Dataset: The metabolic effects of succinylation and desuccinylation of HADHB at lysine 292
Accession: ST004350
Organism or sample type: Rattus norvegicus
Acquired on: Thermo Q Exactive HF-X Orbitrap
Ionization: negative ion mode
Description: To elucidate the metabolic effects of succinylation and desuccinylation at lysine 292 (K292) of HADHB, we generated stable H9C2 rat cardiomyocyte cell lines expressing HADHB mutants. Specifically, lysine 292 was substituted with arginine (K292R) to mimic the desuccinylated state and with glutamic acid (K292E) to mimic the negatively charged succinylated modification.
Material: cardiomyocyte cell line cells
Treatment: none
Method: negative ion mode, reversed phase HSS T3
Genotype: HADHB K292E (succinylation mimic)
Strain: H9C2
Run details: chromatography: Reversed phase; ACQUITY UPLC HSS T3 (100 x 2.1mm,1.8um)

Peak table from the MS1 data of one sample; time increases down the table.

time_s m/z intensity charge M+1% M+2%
49 168.0454 4.6e6 - - -
49 584.6194 4.6e6 - - -
49 490.7630 3.0e6 - - -
49 226.0047 2.9e6 - - -
49 430.8095 2.3e6 - - -
49 209.0207 2.0e6 - - -
49 260.9767 1.8e6 - - -
49 352.8486 1.7e6 - - -
49 278.8580 1.3e6 - - -
49 258.9313 5.1e6 - - -
49 258.9138 4.3e6 - - -
49 374.8509 3.4e6 - - -
49 372.8507 3.3e6 - - -
49 316.8716 3.3e6 - - -
49 114.0551 3.1e6 - - -
49 223.0187 3.0e6 - - -
49 376.8262 2.4e6 - - -
49 338.9365 2.1e6 - - -
49 318.8676 2.0e6 - - -
49 306.8203 1.8e6 - - -
49 432.8068 1.8e6 - - -
49 200.9723 1.8e6 - - -
49 374.8262 1.7e6 - - -
49 380.7384 1.6e6 - - -
49 396.8934 1.4e6 - - -
49 320.8590 1.3e6 - - -
49 151.0251 1.0e6 - - -
50 648.6117 1.8e6 - - -
50 322.8557 1.8e6 - - -
50 441.7159 1.5e6 - - -
50 250.8426 1.3e6 - - -
50 130.0497 1.3e6 - - -
51 204.9405 3.1e6 - - -
51 508.7172 2.8e6 - - -
51 264.8964 2.4e6 - - -
51 464.7234 2.4e6 - - -
51 262.8993 2.3e6 - - -
51 760.4846 1.8e6 - - -
51 494.7253 1.4e6 - - -
52 466.7210 3.2e6 - - -
52 642.5802 2.8e6 - - -
52 126.9971 2.8e6 - - -
52 208.9823 2.3e6 - - -
52 556.6381 2.1e6 - - -
52 518.6023 1.7e6 - - -
52 354.8012 1.4e6 - - -
52 266.9411 1.3e6 - - -
52 562.6286 1.2e6 - - -
52 529.6540 8.3e5 - - -
52 644.5697 3.8e6 - - -
52 602.5818 3.4e6 1 60 -
52 535.6453 1.8e6 - - -
52 624.5804 1.5e6 - - -
52 350.7624 1.3e6 - - -
52 492.7621 1.2e6 - - -
52 212.8738 1.1e6 - - -
52 552.6837 1.1e6 - - -
52 252.8392 1.0e6 - - -
53 530.7026 3.4e6 - - -
53 92.9345 2.7e6 - - -
53 545.6243 2.2e6 - - -
53 794.4279 2.2e6 - - -
53 566.6761 2.2e6 - - -
53 510.7124 1.8e6 - - -
53 427.7338 1.4e6 - - -
53 161.9928 8.6e5 - - -
54 702.5357 2.5e6 - - -
54 394.7971 2.4e6 - - -
54 718.5059 2.0e6 - - -
54 503.6318 1.7e6 - - -
54 600.5865 1.6e6 - - -
54 601.5832 1.4e6 - - -
54 610.5688 9.8e5 - - -
55 157.0861 1.0e6 - - -
55 527.9699 1.4e6 - - -
56 255.2321 4.1e6 - - -
56 179.0546 3.8e6 - - -
56 353.0080 3.8e6 - - -
56 183.9617 3.2e6 - - -
56 242.0799 3.2e6 - - -
56 121.0285 3.1e6 - - -
56 115.0390 2.7e6 - - -
56 239.0754 2.1e6 - - -
56 171.1016 2.1e6 - - -
56 112.0505 2.0e6 - - -
56 504.9447 2.0e6 - - -
56 239.9245 1.7e6 - - -
56 79.9559 1.6e6 - - -
56 154.0613 1.3e6 - - -
56 297.8825 1.2e6 - - -
57 415.0070 4.2e6 - - -
57 174.0873 3.6e6 - - -
57 482.9603 3.5e6 - - -
57 158.8455 3.2e6 - - -
57 218.1031 3.2e6 - - -
57 217.0480 2.3e6 - - -
57 301.9240 2.2e6 - - -
57 131.0816 2.1e6 - - -
57 220.0315 2.1e6 - - -
57 474.9641 2.0e6 - - -
57 170.8327 1.9e6 - - -
57 172.8294 1.8e6 - - -
57 154.0264 1.6e6 - - -
57 181.0374 1.2e6 - - -
58 130.0608 5.1e6 - - -
58 392.8001 5.1e6 - - -
58 280.0348 4.5e6 - - -
58 454.8009 3.7e6 - - -
58 221.9837 3.5e6 - - -
58 287.9851 3.2e6 - - -
58 206.0012 3.1e6 - - -
58 416.8277 2.7e6 - - -
58 477.0081 2.6e6 - - -
58 363.9252 2.6e6 - - -
58 256.0592 2.5e6 - - -
58 512.7567 2.1e6 - - -
58 350.8150 1.6e6 - - -
58 131.0337 1.3e6 - - -
58 474.7859 1.2e6 - - -
58 166.0378 2.9e6 - - -
58 80.9620 2.5e6 - - -
58 385.9625 2.2e6 - - -
58 138.9135 2.1e6 - - -
58 480.1128 2.1e6 - - -
58 348.8200 2.0e6 - - -
58 251.9890 1.6e6 - - -
58 172.8420 1.6e6 - - -
59 170.9012 4.8e6 - - -
59 396.8422 4.5e6 - - -
59 318.8764 4.4e6 - - -
59 514.8021 3.9e6 - - -
59 232.9012 3.8e6 - - -
59 256.8760 3.2e6 - - -
59 153.8677 3.0e6 - - -
59 352.8597 2.7e6 - - -
59 96.7187 2.3e6 - - -
59 312.8599 2.3e6 - - -
59 201.8007 2.2e6 - - -
59 97.2191 2.0e6 - - -
59 218.9319 1.7e6 - - -
59 174.8388 1.6e6 - - -
59 472.8178 1.6e6 - - -
59 468.7764 1.1e6 - - -
59 228.8606 1.1e6 - - -
60 248.8622 5.1e6 - - -
60 197.0216 4.7e6 - - -
60 250.8594 4.0e6 - - -
60 172.8984 2.3e6 - - -
60 478.8279 2.1e6 - - -
60 410.8187 1.8e6 - - -
60 252.8567 1.7e6 - - -
60 572.7636 1.6e6 - - -
60 290.8608 1.4e6 - - -
60 286.8190 1.1e6 - - -
61 254.9017 3.4e6 - - -
61 516.8003 1.0e6 - - -
61 128.9768 9.4e5 - - -
61 510.7619 1.6e6 - - -
62 105.0179 2.8e6 - - -
62 187.0965 9.4e5 - - -
62 150.0009 8.2e5 - - -
63 159.9643 2.0e6 - - -
63 222.8418 8.4e5 - - -
64 110.9843 3.0e6 - - -
64 96.9864 2.1e6 - - -
65 229.0475 1.9e6 - - -
65 185.0210 1.3e6 - - -
65 233.1538 1.3e6 - - -
66 240.9762 3.8e6 - - -
66 316.4208 1.7e6 - - -
66 403.9952 1.4e6 - - -
67 652.7998 4.5e6 - - -
67 259.0218 4.0e6 - - -
67 674.7817 3.6e6 - - -
67 696.7667 3.2e6 - - -
67 273.0379 1.7e6 - - -
67 106.9796 1.4e6 - - -
67 210.0277 2.8e6 - - -
67 386.0328 2.6e6 - - -
68 136.8909 4.6e6 - - -
68 252.4899 3.7e6 - - -
68 168.9900 3.2e6 - - -
68 308.9775 3.0e6 - - -
68 243.0264 2.9e6 - - -
68 196.9496 2.6e6 - - -
68 110.9748 2.4e6 - - -
68 240.4842 2.2e6 - - -
68 643.9640 2.0e6 - - -
68 158.9245 1.8e6 - - -
68 354.0431 1.6e6 - - -
68 122.0237 1.6e6 - - -
68 133.0496 1.4e6 - - -
69 216.0429 5.1e6 - - -
69 524.0012 5.0e6 - - -
69 481.9761 4.8e6 - - -
69 278.0431 4.7e6 - - -
69 111.0075 4.6e6 - - -
69 126.9970 4.3e6 - - -
69 633.1295 3.3e6 - - -
69 97.9582 3.2e6 - - -
69 115.0026 3.0e6 - - -
69 147.0290 2.9e6 - - -
69 189.0345 2.9e6 - - -
69 154.9180 2.8e6 - - -
69 166.0173 2.6e6 - - -
69 98.9632 2.6e6 - - -
69 271.9397 2.4e6 - - -
69 112.0391 2.2e6 - - -
69 117.9276 2.2e6 - - -
69 405.0492 2.0e6 - - -
69 315.0033 1.8e6 - - -
70 164.0112 4.8e6 - - -
70 111.0188 4.1e6 - - -
70 482.9601 3.0e6 - - -
70 448.0091 2.5e6 - - -
70 257.0425 1.9e6 - - -
70 118.0286 3.6e6 - - -
70 300.0262 2.7e6 - - -
70 337.1012 2.6e6 - - -
70 243.0630 2.4e6 - - -
70 196.8941 2.4e6 - - -
70 279.0390 2.3e6 - - -
70 160.0604 2.0e6 - - -
70 188.0553 1.8e6 - - -
71 247.9938 1.5e6 - - -
71 145.0608 1.3e6 - - -
71 185.9930 1.3e6 - - -
71 138.0348 1.3e6 - - -
72 228.0020 3.3e6 - - -
72 173.1072 1.8e6 - - -
72 359.0812 1.7e6 - - -
72 396.8421 1.4e6 - - -
72 280.0601 1.4e6 - - -
72 345.9640 1.3e6 - - -
73 235.1071 4.9e6 - - -
73 114.0551 4.8e6 - - -
73 228.0635 3.5e6 - - -
73 334.8411 2.1e6 - - -
73 270.8450 1.6e6 - - -
73 390.8028 1.5e6 - - -
73 514.8007 1.3e6 - - -
73 527.9699 1.3e6 - - -
73 197.0861 1.2e6 - - -
73 483.9802 1.2e6 - - -
73 136.9166 1.1e6 - - -
73 392.8002 1.0e6 - - -
73 272.8418 1.0e6 - - -
73 156.9167 7.3e5 - - -
73 188.0451 2.4e6 - - -
73 567.9599 1.7e6 - - -
73 221.0666 1.7e6 - - -
73 290.2072 1.5e6 - - -
73 131.0837 1.4e6 - - -
73 452.8034 1.2e6 - - -
74 116.0704 5.0e6 - - -
74 195.0884 4.0e6 - - -
74 257.0899 3.1e6 - - -
74 190.0711 1.5e6 - - -
74 190.0423 8.3e5 - - -
74 108.9009 6.5e5 - - -
75 604.0698 1.2e6 - - -
75 158.0810 8.4e5 - - -
76 102.0549 1.6e6 - - -
76 89.0165 1.4e6 - - -
76 88.9869 7.5e5 - - -
76 439.0232 7.0e5 - - -
76 146.9820 2.2e6 - - -
76 289.5105 8.8e5 - - -
76 79.9562 6.1e5 - - -
77 171.0271 2.3e6 - - -
77 315.0032 1.6e6 - - -
77 613.1408 1.6e6 - - -
77 576.9063 1.4e6 - - -
77 540.0508 1.4e6 - - -
77 628.0550 1.3e6 - - -
77 567.9163 7.4e5 - - -
77 535.8716 7.1e5 - - -
77 175.0240 7.0e5 - - -
77 88.0110 6.2e5 - - -
77 116.9323 5.9e5 - - -
78 579.0247 3.6e6 - - -
78 208.9821 2.1e6 - - -
78 633.1217 1.4e6 - - -
78 247.9937 1.1e6 - - -
78 336.9848 9.1e5 - - -
78 401.0159 6.1e5 - - -
78 141.0092 5.4e5 - - -
79 96.9514 6.7e5 - - -
79 122.0314 5.9e5 - - -
79 360.9699 5.0e5 - - -
79 246.0166 3.2e6 - - -
79 321.0544 2.1e6 2 21 -
79 290.2069 7.1e5 - - -
79 156.9145 6.5e5 - - -
79 253.0920 6.2e5 - - -
80 643.1147 5.1e6 1 25 16
80 212.0894 2.3e6 - - -
80 254.9019 5.3e5 - - -
81 161.0442 4.6e6 - - -
81 250.0478 3.7e6 - - -
81 152.0012 7.4e5 - - -
81 332.0499 6.7e5 - - -
81 92.0105 6.5e5 - - -
81 150.8854 6.3e5 - - -
81 119.0379 6.1e5 - - -
81 174.0222 5.6e5 - - -
81 339.0930 5.3e5 - - -
81 352.8580 4.9e5 - - -
81 153.0215 4.6e5 - - -
82 83.0241 4.6e6 - - -
82 224.1077 2.3e6 - - -
82 665.1013 7.5e5 - - -
82 177.0398 6.6e5 - - -
82 136.0394 5.3e5 - - -
82 172.8296 4.2e5 - - -
82 219.1335 3.4e6 - - -
82 218.1030 2.1e6 - - -
82 137.0345 1.3e6 - - -
82 219.0768 8.8e5 - - -
82 370.0065 7.9e5 - - -
82 234.8685 5.2e5 - - -
82 259.0216 5.1e5 - - -
82 227.0079 4.8e5 - - -
82 89.0425 3.7e5 - - -
83 407.9633 8.4e5 - - -
83 587.0264 7.6e5 - - -
83 144.0291 5.5e5 - - -
83 192.0329 5.4e5 - - -
83 154.0613 4.9e5 - - -
83 185.0430 4.7e5 - - -
83 156.9318 3.9e5 - - -
83 126.0188 3.5e5 - - -
84 209.0598 1.6e6 - - -
84 238.8998 6.7e5 - - -
84 195.0334 4.8e5 - - -
84 108.0195 4.6e5 - - -
84 151.0387 4.4e5 - - -
84 236.8658 3.8e5 - - -
85 144.0653 1.6e6 - - -
85 283.0677 8.4e5 - - -
85 169.0609 7.0e5 - - -
85 633.1294 6.2e5 - - -
85 256.8765 5.4e5 - - -
85 416.8245 4.9e5 - - -
85 390.8021 4.4e5 - - -
85 109.0283 4.3e5 - - -
85 158.9250 4.1e5 - - -
85 96.9061 4.0e5 - - -
85 96.9862 5.1e5 - - -
86 182.0447 4.9e5 - - -
86 726.0284 4.5e5 - - -
86 656.8737 4.4e5 - - -
87 96.9758 2.5e6 - - -
88 236.9308 1.2e6 - - -
88 305.0225 1.2e6 - - -
88 203.0483 1.0e6 - - -
88 358.8608 6.6e5 - - -
88 198.9747 5.8e5 - - -
88 135.0492 4.3e5 - - -
88 282.9571 1.6e6 - - -
88 160.0428 7.6e5 - - -
88 200.9446 5.4e5 - - -
88 216.9079 5.2e5 - - -
88 186.8646 5.2e5 - - -
88 199.0967 5.0e5 - - -
88 544.9340 4.6e5 - - -
88 234.9986 4.2e5 - - -
89 178.9622 1.7e6 - - -
89 197.8074 1.2e6 - - -
89 195.8101 8.8e5 - - -
89 258.9135 7.2e5 - - -
89 213.1855 5.4e5 - - -
89 523.9943 3.9e5 - - -
90 215.9815 8.1e5 - - -
90 485.0921 7.8e5 - - -
90 197.0417 6.5e5 - - -
90 211.1329 5.5e5 - - -
90 199.8044 5.5e5 - - -
90 158.1258 4.3e5 - - -
90 238.9110 4.0e5 - - -
91 260.9758 2.1e6 - - -
91 302.0649 1.7e6 - - -
91 463.1126 1.0e6 - - -
91 401.1115 6.9e5 - - -
91 305.5692 6.3e5 - - -
91 304.0622 6.1e5 - - -
91 253.2171 5.7e5 - - -
91 280.9792 5.3e5 - - -
91 282.2515 4.9e5 - - -
91 210.9092 4.9e5 - - -
91 89.0426 4.6e5 - - -
91 303.5352 4.3e5 - - -
91 260.8921 3.9e5 - - -
91 156.8939 3.7e5 - - -
91 163.0754 4.0e5 - - -
91 176.9001 3.4e5 - - -
92 238.9282 5.3e5 - - -
92 96.9533 5.2e5 - - -
92 130.0807 4.6e5 - - -
92 149.0597 3.8e5 - - -
